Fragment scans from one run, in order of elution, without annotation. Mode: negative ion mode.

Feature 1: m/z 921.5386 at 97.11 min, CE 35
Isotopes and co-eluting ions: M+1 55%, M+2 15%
abundant:
775.5034
less abundant:
507.3253
low abundance:
415.4112, 431.4664, 433.4279, 487.3161, 489.3724, 505.4799, 757.6665, 902.9133

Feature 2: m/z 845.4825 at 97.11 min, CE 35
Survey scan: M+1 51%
abundant:
699.7859, 700.5893
less abundant:
554.5766, 701.6353
low abundance:
536.5319, 553.5441, 555.6766, 681.8312, 682.5865

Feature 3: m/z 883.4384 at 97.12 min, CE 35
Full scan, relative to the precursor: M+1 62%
abundant:
737.5898
less abundant:
719.4731
low abundance:
573.5272, 591.5021

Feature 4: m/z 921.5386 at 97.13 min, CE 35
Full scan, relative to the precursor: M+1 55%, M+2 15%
abundant:
775.5742, 776.6505
low abundance:
413.4059, 415.3579, 431.3127, 432.5162, 433.4236, 434.3764, 487.4866, 488.5820, 489.4779, 490.4088, 505.3387, 506.4001, 507.4032, 508.4880, 757.5042, 758.5526, 793.0851

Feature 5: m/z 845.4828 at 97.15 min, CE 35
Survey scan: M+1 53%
abundant:
699.5417
less abundant:
553.5682
low abundance:
535.6282, 681.5521, 781.1170

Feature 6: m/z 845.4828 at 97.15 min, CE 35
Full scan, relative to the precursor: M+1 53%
abundant:
699.5490, 700.5417
less abundant:
553.5869
low abundance:
535.5701, 554.5483, 681.5769, 682.5606

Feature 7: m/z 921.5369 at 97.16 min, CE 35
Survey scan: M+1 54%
abundant:
775.5793
less abundant:
505.3952
low abundance:
413.2279, 415.4034, 431.3839, 433.3803, 487.3956, 489.5042, 507.5035, 757.5687

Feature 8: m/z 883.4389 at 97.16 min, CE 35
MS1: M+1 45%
abundant:
737.4848
less abundant:
591.5562, 719.5686
low abundance:
573.6082, 865.7138

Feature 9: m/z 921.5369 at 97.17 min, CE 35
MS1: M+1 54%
abundant:
775.6111, 776.6926
less abundant:
505.4650, 507.3908
low abundance:
345.3540, 413.4098, 414.2789, 415.4874, 431.4940, 432.4122, 433.3704, 434.2715, 487.4369, 488.5314, 489.4380, 506.5291, 508.5441, 757.5219, 758.5828

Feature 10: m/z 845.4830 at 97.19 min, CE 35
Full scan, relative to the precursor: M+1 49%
abundant:
699.5878, 700.6128
less abundant:
553.5824
low abundance:
535.5117, 554.7081, 681.5700, 682.6199

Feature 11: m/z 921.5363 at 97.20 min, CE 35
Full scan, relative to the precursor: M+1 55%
abundant:
775.6735
less abundant:
505.4716, 507.4974
low abundance:
415.3318, 431.4354, 433.2843, 487.4767, 489.5010, 757.4717, 774.9914

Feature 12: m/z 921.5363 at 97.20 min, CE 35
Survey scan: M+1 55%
abundant:
775.5737, 776.5837
less abundant:
505.4819, 507.4255
low abundance:
413.2070, 415.4127, 431.2967, 432.4199, 433.3841, 434.5231, 487.4535, 488.4816, 489.2740, 506.4016, 508.4866, 757.5842, 758.5870

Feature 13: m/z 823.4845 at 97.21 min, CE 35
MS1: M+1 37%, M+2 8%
abundant:
764.5897, 765.6915, 779.5062, 787.3785, 807.3897, 808.6710
less abundant:
422.1299, 471.8644, 479.1868, 489.4174, 494.3449, 495.3484, 565.9687, 626.6231, 713.5655, 752.8704, 763.4131, 786.7117, 788.4869, 789.8480, 790.7541
low abundance:
332.9634, 417.1000, 523.3298, 533.4539, 569.6758, 629.4608, 692.8486

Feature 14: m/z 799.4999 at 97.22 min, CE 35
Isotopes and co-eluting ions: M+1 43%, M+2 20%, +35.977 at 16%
abundant:
413.3428, 487.4092, 505.4844
less abundant:
431.3952
low abundance:
285.3080, 311.3352, 378.2922, 421.0372, 493.3746, 635.7095, 655.8666, 703.2133, 715.2321, 723.1151, 725.5063, 753.4537, 756.4583, 763.0700, 780.9325, 784.6840

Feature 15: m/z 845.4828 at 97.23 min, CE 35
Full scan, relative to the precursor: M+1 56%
abundant:
699.5793, 700.6142
less abundant:
553.5474
low abundance:
535.5363, 554.6220, 681.5286, 682.5745

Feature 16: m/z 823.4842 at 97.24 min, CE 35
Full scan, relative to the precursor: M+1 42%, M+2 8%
abundant:
764.4914
less abundant:
365.4495, 505.1660, 642.5035, 668.6242, 765.7495, 771.6783, 778.9565, 779.8804, 780.6308, 788.6820, 789.4946, 807.4410, 809.3812
low abundance:
285.1583, 343.3505, 419.1293, 494.6718, 519.2695, 521.6733, 567.4546, 616.1118, 711.7278, 741.2225, 775.5953, 777.0676, 787.7084, 806.5066

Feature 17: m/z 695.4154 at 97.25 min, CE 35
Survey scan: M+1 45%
abundant:
630.9528, 651.2408, 676.9714
less abundant:
390.0031, 393.4518, 424.0027, 603.8658, 635.2457, 649.2558, 662.7241, 672.0242, 677.7397
low abundance:
278.1819, 381.1126, 431.6884, 461.0654, 566.0485, 584.0605, 615.8633, 623.5161, 624.8953, 632.8530, 634.0139, 652.3464, 658.6915, 678.4836, 687.5609, 689.8175

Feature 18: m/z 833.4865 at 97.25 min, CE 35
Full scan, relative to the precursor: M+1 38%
abundant:
539.3844, 577.2385
less abundant:
611.3076, 681.4814, 687.7402, 695.4132, 721.6341, 735.5936, 762.5524, 763.6155, 786.2608, 787.0663, 787.7972, 815.3558
low abundance:
540.5052, 557.4306, 614.4769, 639.4633, 645.4222, 667.5716, 696.2058, 708.6469, 720.9921, 736.7696, 776.6747, 789.3581, 801.4796, 816.8224

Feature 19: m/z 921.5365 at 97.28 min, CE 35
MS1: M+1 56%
abundant:
776.6034, 777.7118
less abundant:
775.6145
low abundance:
416.4352, 431.5063, 433.4512, 434.4083, 487.2988, 488.5624, 490.3450, 505.5599, 507.5843, 508.4060, 757.4551, 758.5812, 759.4861

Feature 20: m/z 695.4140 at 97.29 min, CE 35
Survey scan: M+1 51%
abundant:
393.3758, 631.0115
less abundant:
299.1640, 369.2171, 405.2222, 419.3665, 421.3329, 433.0809, 440.3649, 557.5034, 559.8493, 624.6605, 647.7138, 651.3549, 659.6523, 667.1194, 677.5297
low abundance:
269.2638, 349.0807, 416.1277, 422.9317, 423.9851, 441.6703, 460.3318, 487.3663, 496.4092, 554.7148, 640.5330

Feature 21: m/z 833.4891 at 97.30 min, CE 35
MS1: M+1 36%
abundant:
539.4481
less abundant:
577.4591, 653.3365, 695.2951, 721.7650, 763.6744, 786.5503
low abundance:
293.2333, 440.2344, 450.3937, 540.3774, 553.2481, 595.0748, 611.6967, 639.6010, 667.5057, 687.7563, 696.1390, 723.6579, 735.3148, 749.5908, 769.1766, 770.7141, 787.4031, 797.2734, 815.5306, 816.5804

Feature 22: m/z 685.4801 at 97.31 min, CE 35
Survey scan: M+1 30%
abundant:
279.3401
less abundant:
255.2847, 423.3245
low abundance:
417.4824, 429.2091, 445.2573, 543.6739, 583.8749, 601.0434, 623.4999, 625.1301, 629.3657, 638.7414, 667.3832, 668.2235

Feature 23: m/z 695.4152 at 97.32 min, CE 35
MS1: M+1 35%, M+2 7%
abundant:
393.4130, 631.1675, 649.3954, 677.1318
less abundant:
341.3207, 417.3959, 443.4614, 489.4791, 533.3962, 607.5734, 615.7049, 651.4747
low abundance:
251.2563, 317.7484, 343.2104, 361.0013, 416.1971, 495.5911, 505.3189, 507.4642, 567.3637, 592.3762, 605.5276, 610.7322, 627.9577, 633.9571, 667.7991, 678.7403

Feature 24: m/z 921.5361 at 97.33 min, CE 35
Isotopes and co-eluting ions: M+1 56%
abundant:
776.0226, 776.6326, 777.5734
less abundant:
414.6611, 507.5259, 758.5303, 759.6307
low abundance:
433.4744, 435.5337, 487.5363, 488.5469, 489.5692, 490.4127, 491.4576, 505.3823, 506.1001, 508.5297, 715.3876, 767.1948, 778.3447, 891.4885

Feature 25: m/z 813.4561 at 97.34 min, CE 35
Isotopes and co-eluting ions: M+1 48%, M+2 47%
abundant:
527.4676, 769.6560, 777.0605, 795.1439
less abundant:
252.9921, 277.1525, 291.2329, 439.4311, 443.0789, 454.0733, 463.1931, 533.1384, 612.3450, 642.7130, 659.9121, 694.6932, 750.5219, 767.0795, 793.1531
low abundance:
265.3016, 475.5428, 537.3670, 559.4922, 577.2364, 607.1618, 669.6888, 683.3096, 729.9008

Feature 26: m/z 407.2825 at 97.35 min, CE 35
abundant:
389.3468
low abundance:
343.3848

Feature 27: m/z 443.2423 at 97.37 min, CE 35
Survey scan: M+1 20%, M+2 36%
abundant:
387.3072, 407.3360, 425.3769
less abundant:
293.1684, 355.3219, 388.2812, 389.2684, 397.2139, 424.1982
low abundance:
134.9750, 144.8598, 243.1819, 247.1308, 257.1035, 285.1661, 297.1142, 299.2141, 326.2168, 345.2870, 353.4171, 359.2683, 362.0951, 375.1234, 383.2680, 398.4854, 409.6971, 423.3819, 429.4236

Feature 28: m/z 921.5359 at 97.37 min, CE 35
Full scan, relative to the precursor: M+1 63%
abundant:
776.6016, 777.5765
less abundant:
507.4803, 775.7901
low abundance:
415.4507, 416.4682, 431.3064, 433.4011, 434.3819, 487.2985, 488.3630, 489.3653, 490.3057, 491.2941, 505.4366, 506.4585, 508.5184, 509.5121, 757.3716, 758.6068

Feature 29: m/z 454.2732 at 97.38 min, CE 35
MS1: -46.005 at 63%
abundant:
408.4603
low abundance:
435.7417, 436.4035

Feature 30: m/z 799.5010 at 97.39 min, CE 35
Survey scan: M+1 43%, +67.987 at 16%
abundant:
413.3799, 487.4420, 505.4238
less abundant:
431.3273, 725.7396, 763.2771
low abundance:
343.1750, 345.1461, 443.0658, 468.5585, 469.2024, 531.4864, 536.8084, 548.8795, 574.4089, 599.6154, 636.9001, 665.3412, 697.5905, 707.5220, 745.4748, 753.6365, 780.5106, 781.7652

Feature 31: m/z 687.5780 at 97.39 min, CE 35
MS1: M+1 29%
abundant:
641.7045
less abundant:
279.3417, 643.3232, 669.6730
low abundance:
255.2432, 272.8181, 277.2773, 280.2813, 300.3302, 301.1251, 360.1989, 375.2441, 409.4478, 415.2958, 427.2557, 447.3045, 483.3563, 511.1958, 515.2461, 555.3439, 556.6768, 585.2828, 622.3871, 639.2803, 649.5797, 670.6882, 671.3344, 672.3365

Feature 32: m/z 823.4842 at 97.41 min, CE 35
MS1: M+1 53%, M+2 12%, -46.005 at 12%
abundant:
763.5195, 777.2666, 804.5497, 806.3583
less abundant:
513.5715, 554.4555, 580.1288, 717.4717, 787.5207, 805.3683
low abundance:
381.6755, 461.2048, 527.7355, 563.5105, 593.3141, 595.4803, 609.4107, 709.6066, 719.4178, 737.3106, 747.8429, 751.3194, 754.3010, 762.2943, 775.2993, 776.2316, 779.1763, 791.2244

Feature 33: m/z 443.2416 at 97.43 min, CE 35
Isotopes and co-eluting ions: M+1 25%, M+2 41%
abundant:
293.0408, 387.3268, 399.3908, 407.1651, 424.6630, 425.4110
less abundant:
271.2371, 279.3221, 370.9256, 381.7284, 388.3612, 389.4026, 415.3334
low abundance:
143.0361, 173.0578, 176.9568, 207.1612, 243.1640, 313.2543, 325.3251, 353.1807, 355.2844, 359.2352, 369.2169, 374.1823, 392.7968, 397.3607, 401.2171

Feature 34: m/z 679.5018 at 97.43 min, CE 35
abundant:
635.2199
less abundant:
271.2892, 633.1141
low abundance:
231.1513, 249.0317, 309.2408, 352.9412, 401.2868, 447.1732, 496.9216, 513.2360, 559.5798, 575.3248, 590.8340, 591.5712, 595.6309, 601.7060, 605.3724, 619.1127, 621.7783, 643.2663, 661.7177

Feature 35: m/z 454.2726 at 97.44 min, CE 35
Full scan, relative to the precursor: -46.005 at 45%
abundant:
408.3535
less abundant:
407.4625
low abundance:
435.6952, 436.3059

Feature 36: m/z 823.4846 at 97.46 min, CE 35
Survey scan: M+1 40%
abundant:
763.4833, 777.4025, 804.6725
less abundant:
685.8473, 722.8149, 727.0107, 786.5167, 787.4808, 790.5949, 801.3051
low abundance:
421.3366, 466.4833, 511.5489, 527.3969, 551.1304, 554.4530, 569.8307, 596.4315, 645.9614, 691.7316, 710.3613, 721.8557, 739.0228, 741.6032, 752.2186, 776.2776, 805.6235, 807.3539

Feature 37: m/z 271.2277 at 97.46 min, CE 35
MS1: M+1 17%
abundant:
225.1567, 253.1320
less abundant:
225.8693
low abundance:
93.0847, 148.9321, 159.0133, 181.1684, 214.9322, 227.1419, 242.1153, 243.2189, 257.8326

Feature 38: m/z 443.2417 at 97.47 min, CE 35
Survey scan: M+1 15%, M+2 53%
abundant:
293.0256, 295.1752, 387.4008, 389.4769, 397.2791, 399.0493, 407.4149, 425.2114
less abundant:
178.9727, 219.1976, 243.0895, 267.2527, 325.2418, 327.3647, 337.3326, 345.2951, 353.3665, 355.1015, 397.9287, 400.4271, 424.4161, 428.1686, 437.1469
low abundance:
150.8831, 259.3176, 273.2267, 351.2294, 383.3338

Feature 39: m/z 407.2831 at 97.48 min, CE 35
abundant:
389.3576
low abundance:
343.4418

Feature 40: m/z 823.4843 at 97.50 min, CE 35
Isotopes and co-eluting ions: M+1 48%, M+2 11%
abundant:
763.3680, 777.2832, 786.5747, 787.7874, 804.8381, 805.7025
less abundant:
298.1771, 780.2733
low abundance:
277.1896, 301.3034, 475.4135, 484.2448, 485.0590, 520.4351, 527.1028, 625.6275, 642.6976, 721.7971, 731.3950, 739.1000, 758.3862, 759.3935, 761.8356, 764.0710, 785.5456, 791.5670, 806.8864, 808.1821

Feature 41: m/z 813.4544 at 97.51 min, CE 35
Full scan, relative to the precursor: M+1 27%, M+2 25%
abundant:
660.8220, 793.1877, 795.1501
less abundant:
291.2804, 293.1163, 373.3535, 454.0671, 547.8651, 745.0425, 759.6290, 763.7723, 770.9625, 776.3807, 777.8895
low abundance:
471.2526, 484.7053, 487.0428, 527.0936, 537.8239, 561.2130, 609.5123, 629.4448, 671.5720, 745.8347, 766.7150, 767.6573, 775.7318, 777.2584

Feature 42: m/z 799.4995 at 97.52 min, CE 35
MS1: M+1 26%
abundant:
413.4255, 487.4740, 505.4100
less abundant:
431.2708, 725.4631
low abundance:
311.2068, 468.0858, 545.5173, 707.4429, 734.9658, 753.5059, 755.7124, 767.7267, 781.0225

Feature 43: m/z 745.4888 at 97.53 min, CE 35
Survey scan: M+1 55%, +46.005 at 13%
abundant:
599.6300
less abundant:
285.2368, 509.3495, 581.7033, 681.0710, 727.5500
low abundance:
413.2664, 415.4053, 420.4102, 491.3758, 525.3857, 541.3808, 582.4483, 614.1987, 621.4385, 683.7638, 699.3066, 701.1989, 702.0150, 705.9178, 713.3349

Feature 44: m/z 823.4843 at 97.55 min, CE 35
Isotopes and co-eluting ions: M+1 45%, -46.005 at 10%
abundant:
585.8747, 750.6709, 763.5140, 764.6190, 774.3041, 787.8246, 788.6508, 806.5966
less abundant:
268.9558, 365.6814, 371.2535, 440.1136, 476.1751, 604.6400, 654.4347, 779.9536, 786.7227, 805.8903, 807.2203
low abundance:
277.3190, 394.9445, 514.3693, 527.6743, 722.1584, 728.9399, 740.1908, 748.3056, 778.1552

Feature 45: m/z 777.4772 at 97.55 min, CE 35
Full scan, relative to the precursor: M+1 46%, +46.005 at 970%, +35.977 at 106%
abundant:
684.5831, 702.6699, 703.6813, 759.5729
less abundant:
273.0768, 291.1503, 527.4206, 549.2172, 607.7394, 685.5702, 701.8577, 712.9241, 717.7532, 719.6790, 730.5716, 750.5107
low abundance:
392.9528, 414.2859, 485.2469, 506.4931, 538.4465, 617.7133, 665.5002, 679.2401, 718.5272, 733.6004, 745.0645, 760.6224

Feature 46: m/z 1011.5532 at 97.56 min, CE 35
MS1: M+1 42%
abundant:
703.1816, 778.8960, 953.0734, 993.6897
less abundant:
311.1494, 433.2887, 680.7326, 719.3993, 872.0940, 897.6707, 949.6416, 951.5350, 955.2170, 965.6094, 970.6520, 991.0333, 1009.0636, 1011.5679
low abundance:
697.2315, 715.6819, 766.5262, 829.5704, 867.7375, 911.0317, 966.5726, 1009.6760

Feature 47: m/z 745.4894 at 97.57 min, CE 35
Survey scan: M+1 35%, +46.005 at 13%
abundant:
509.4533, 599.5229, 681.0135
less abundant:
581.4839, 727.5557
low abundance:
253.2450, 281.3112, 323.3698, 413.4788, 419.1450, 431.1844, 467.5598, 475.4011, 668.7244, 672.7481, 684.2944, 686.1132, 699.0269, 703.1091

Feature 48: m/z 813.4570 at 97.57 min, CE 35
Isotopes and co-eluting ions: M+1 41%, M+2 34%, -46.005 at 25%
abundant:
253.2211, 767.1887, 776.9556
less abundant:
249.2344, 291.3303, 340.4125, 414.3566, 434.2445, 453.7038, 479.4241, 483.5603, 509.4637, 527.4000, 545.2926, 555.4102, 768.9265, 785.5991, 790.2357, 792.8117, 804.7896
low abundance:
267.2018, 299.3546, 477.1785, 503.2006, 662.6994, 745.8174, 794.7822, 796.1988

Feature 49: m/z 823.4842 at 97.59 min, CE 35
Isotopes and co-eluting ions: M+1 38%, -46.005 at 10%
abundant:
552.6949, 763.3913, 764.4283, 777.8541, 779.9398, 787.6170, 788.4729, 805.6463
less abundant:
449.3986, 585.2968, 598.7071, 636.8007, 705.4783, 733.7050, 757.2215, 806.7723, 807.5561, 808.5369
low abundance:
365.6893, 531.4025, 573.3897, 587.4543, 622.7088, 717.4017, 728.4670, 729.0916, 797.3227, 803.8426

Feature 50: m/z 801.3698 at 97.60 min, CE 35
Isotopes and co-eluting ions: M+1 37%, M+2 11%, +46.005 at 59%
abundant:
269.1292, 669.4680
less abundant:
488.3666, 505.5737, 506.3784, 545.1825, 563.3521
low abundance:
311.1528, 413.4654, 431.6843, 432.4669, 443.2761, 487.3745, 507.4023, 537.5051, 650.3334, 651.5670, 726.6802, 755.2142, 764.2134, 782.7690

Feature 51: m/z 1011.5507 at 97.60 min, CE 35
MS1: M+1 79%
abundant:
594.1915, 596.1481, 724.4525, 824.6486, 972.1378, 975.1135, 994.6095
less abundant:
757.5177, 787.5836, 927.8018, 936.8148, 951.3234
low abundance:
737.5817, 923.4814, 979.7081

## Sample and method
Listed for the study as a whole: Petroselinum crispum, blank sample
Mass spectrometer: LTQ-FT (Thermo Fisher Scientific)
Sample: organism: Petroselinum crispum; cultivar: Paramount; treatment: cultivation shelf grown, 34S labeled; tissue: shoot
Study: LC-MS analysis of parsley
